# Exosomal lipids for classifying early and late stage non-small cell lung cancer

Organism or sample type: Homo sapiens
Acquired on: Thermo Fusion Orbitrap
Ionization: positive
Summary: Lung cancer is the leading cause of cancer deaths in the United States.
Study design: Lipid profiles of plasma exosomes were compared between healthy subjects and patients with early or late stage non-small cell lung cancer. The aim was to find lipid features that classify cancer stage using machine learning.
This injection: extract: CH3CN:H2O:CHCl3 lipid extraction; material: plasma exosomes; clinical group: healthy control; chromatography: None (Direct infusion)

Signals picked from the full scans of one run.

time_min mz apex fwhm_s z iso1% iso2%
5.24 217.159 2.1e5 91 - - -
5.24 372.101 2.0e5 75 - - -
5.24 792.605 1.8e5 70 - - -
5.33 766.580 3.4e5 86 - - -
5.33 302.269 2.6e5 328 - - -
5.33 450.771 2.0e5 70 - - -
5.33 752.623 2.0e5 210 - - -
5.33 203.107 1.9e5 156 - - -
5.33 499.275 1.6e5 145 - - -
5.33 744.554 1.6e5 43 - - -
5.42 394.257 2.5e5 118 - - -
5.42 693.484 1.8e5 43 - - -
5.42 646.365 1.8e5 102 - - -
5.42 499.807 1.6e5 43 - - -
5.51 503.325 1.2e6 75 - - -
5.51 492.324 1.6e5 86 - - -
5.51 336.175 1.5e5 70 - - -
5.60 874.786 3.0e6 75 - - -
5.60 389.257 1.1e6 140 - - -
5.60 902.817 1.0e6 134 - - -
5.60 934.741 5.2e5 253 - - -
5.60 850.542 2.6e5 350 - - -
5.60 605.373 2.4e5 124 - - -
5.60 883.572 2.1e5 156 - - -
5.60 960.757 2.0e5 102 - - -
5.60 514.286 1.9e5 48 - - -
5.60 592.494 1.7e5 27 - - -
5.60 1345.936 1.7e5 27 - - -
5.60 897.773 1.7e5 156 - - -
5.60 644.625 1.6e5 43 - - -
5.69 272.278 2.0e5 269 - - -
5.69 1315.203 1.8e5 91 1 99 -
5.69 504.298 1.8e5 86 - - -
5.69 788.672 1.7e5 156 - - -
5.78 629.401 2.0e5 59 - - -
5.78 446.260 2.0e5 59 - - -
5.96 631.422 2.4e5 247 - - -
6.05 301.205 2.7e5 81 - - -
6.05 411.222 2.4e5 183 - - -
6.05 578.338 2.0e5 220 - - -
6.05 249.184 1.9e5 27 - - -
6.05 491.796 1.8e5 65 - - -
6.14 587.442 1.6e5 32 - - -
6.23 478.311 1.7e5 54 - - -
6.23 202.107 1.6e5 32 - - -
6.32 812.616 4.7e5 86 - - -
6.32 717.404 1.9e5 97 - - -
6.32 768.537 1.8e5 59 - - -
6.41 355.220 2.5e5 333 - - -
6.41 788.537 1.7e5 70 - - -
6.41 333.207 1.7e5 59 - - -
6.41 823.758 1.7e5 140 - - -
6.41 587.317 1.6e5 43 - - -
6.50 389.257 1.1e6 43 - - -
6.50 421.259 2.2e5 129 - - -
6.50 862.786 1.8e5 86 - - -
6.50 673.581 1.8e5 199 - - -
6.50 1345.935 1.6e5 38 - - -
6.59 874.786 3.0e6 22 - - -
6.59 503.325 1.1e6 32 - - -
6.59 1204.164 1.9e5 59 - - -
6.59 293.191 1.7e5 48 - - -
6.59 960.757 1.5e5 27 - - -
6.59 844.739 1.5e5 38 - - -
6.68 850.786 6.8e5 70 - - -
6.68 606.370 2.1e5 145 - - -
6.68 450.771 1.8e5 86 - - -
6.77 504.389 2.2e5 91 - - -
6.77 460.269 1.8e5 48 - - -
6.77 217.159 1.6e5 54 - - -
6.86 417.218 3.1e5 70 - - -
6.86 468.247 1.8e5 43 - - -
6.86 723.508 1.6e5 32 - - -
6.86 1315.203 1.6e5 38 - - -
6.86 216.123 1.5e5 43 - - -
6.95 335.223 1.9e5 75 - - -
7.04 834.601 1.9e5 124 - - -
7.04 641.606 1.6e5 65 - - -
7.13 874.786 2.9e6 75 - - -
7.13 812.615 4.1e5 32 - - -
7.13 301.205 2.7e5 59 - - -
7.13 646.365 1.9e5 32 - - -
7.13 429.252 1.8e5 108 - - -
7.13 862.786 1.8e5 81 - - -
7.13 313.209 1.6e5 54 - - -
7.13 598.431 1.5e5 48 - - -
7.13 612.483 1.4e5 32 - - -
7.22 605.372 3.0e5 70 - - -
7.22 1331.070 2.0e5 301 - - -
7.22 490.286 1.9e5 134 - - -
7.22 569.333 1.9e5 102 - - -
7.22 249.184 1.8e5 32 - - -
7.22 455.249 1.8e5 290 - - -
7.22 576.323 1.6e5 43 - - -
7.22 996.600 1.6e5 43 - - -
7.22 469.327 1.5e5 70 - - -
7.22 877.725 1.5e5 54 - - -
7.22 256.263 1.5e5 32 - - -
7.31 766.580 2.5e5 70 - - -
7.31 318.218 2.2e5 269 - - -
7.31 420.276 2.0e5 258 - - -
7.31 629.401 1.8e5 38 - - -
7.31 434.285 1.8e5 280 - - -
7.31 556.367 1.7e5 48 - - -
7.31 714.536 1.6e5 38 - - -
7.31 544.363 1.4e5 59 - - -
7.39 503.325 1.2e6 75 - - -
7.39 558.312 2.3e5 328 - - -
7.39 1338.124 1.5e5 65 - - -
7.39 638.403 1.4e5 38 - - -
7.48 533.457 1.6e5 140 - - -
7.57 202.107 1.8e5 75 - - -
7.57 864.690 1.6e5 43 - - -
7.66 812.616 4.3e5 65 - - -
7.66 402.212 1.8e5 102 - - -
7.75 350.207 2.6e5 59 - - -
7.75 605.373 2.2e5 70 - - -
7.75 394.257 2.1e5 177 - - -
7.75 844.739 1.9e5 81 - - -
7.75 759.638 1.8e5 140 - - -
7.75 882.760 1.4e5 54 - - -
7.75 459.298 1.3e5 27 - - -
7.84 902.817 9.7e5 70 - - -
7.84 421.259 2.1e5 97 - - -
7.84 566.463 1.9e5 253 - - -
7.84 788.536 1.8e5 27 - - -
7.84 516.332 1.8e5 161 - - -
7.84 499.807 1.8e5 48 - - -
7.84 770.606 1.4e5 32 - - -
7.84 335.223 1.4e5 27 - - -
7.93 236.173 1.3e5 54 - - -
8.02 587.442 1.6e5 43 - - -
8.11 249.184 2.1e5 54 - - -
8.11 299.162 1.9e5 102 - - -
8.11 759.587 1.7e5 91 - - -
8.11 610.184 1.4e5 32 - - -
8.20 428.255 2.0e5 102 - - -
8.20 584.473 1.7e5 194 - - -
8.20 468.247 1.4e5 81 - - -
8.29 631.422 2.5e5 43 - - -
8.29 446.120 2.1e5 204 - - -
8.29 459.270 2.0e5 129 - - -
8.38 744.554 1.5e5 54 - - -
8.38 446.260 1.5e5 48 - - -
8.47 503.306 1.6e5 65 - - -
8.56 256.263 1.8e5 54 - - -
8.56 379.228 1.7e5 59 - - -
8.65 874.786 2.7e6 48 - - -
8.65 732.554 2.1e5 108 - - -
8.65 335.223 1.9e5 32 - - -
8.65 217.159 1.8e5 151 - - -
8.65 773.588 1.8e5 48 - - -
8.65 1315.203 1.7e5 113 - - -
8.65 203.107 1.4e5 75 - - -
8.74 812.616 4.6e5 81 - - -
8.74 587.318 1.7e5 75 - - -
8.74 722.527 1.6e5 81 - - -
8.74 690.427 1.5e5 75 - - -
8.83 996.600 2.0e5 38 - - -
8.83 410.472 1.9e5 177 - - -
8.83 569.333 1.8e5 59 - - -
8.92 568.367 2.0e5 102 - - -
8.92 294.861 2.0e5 43 - - -
8.92 717.404 1.9e5 86 - - -
8.92 725.510 1.7e5 226 - - -
9.01 850.786 6.8e5 75 - - -
9.10 1339.128 1.4e5 48 - - -
9.19 587.442 1.9e5 70 - - -
9.28 737.546 2.7e5 70 - - -
9.28 732.554 1.6e5 27 - - -
9.28 701.559 1.4e5 48 - - -
9.46 810.557 1.7e5 59 - - -
9.46 684.203 1.4e5 54 - - -
9.55 850.786 7.6e5 48 - - -
9.55 659.411 1.6e5 43 - - -
9.64 640.393 1.8e5 43 - - -
9.73 434.285 1.7e5 43 - - -
9.81 780.597 1.5e5 43 - - -
9.90 386.326 1.5e5 81 - - -
9.90 363.261 1.5e5 22 - - -
10.17 503.325 1.1e6 32 - - -
10.17 491.796 1.8e5 43 - - -
10.17 302.269 1.6e5 38 - - -
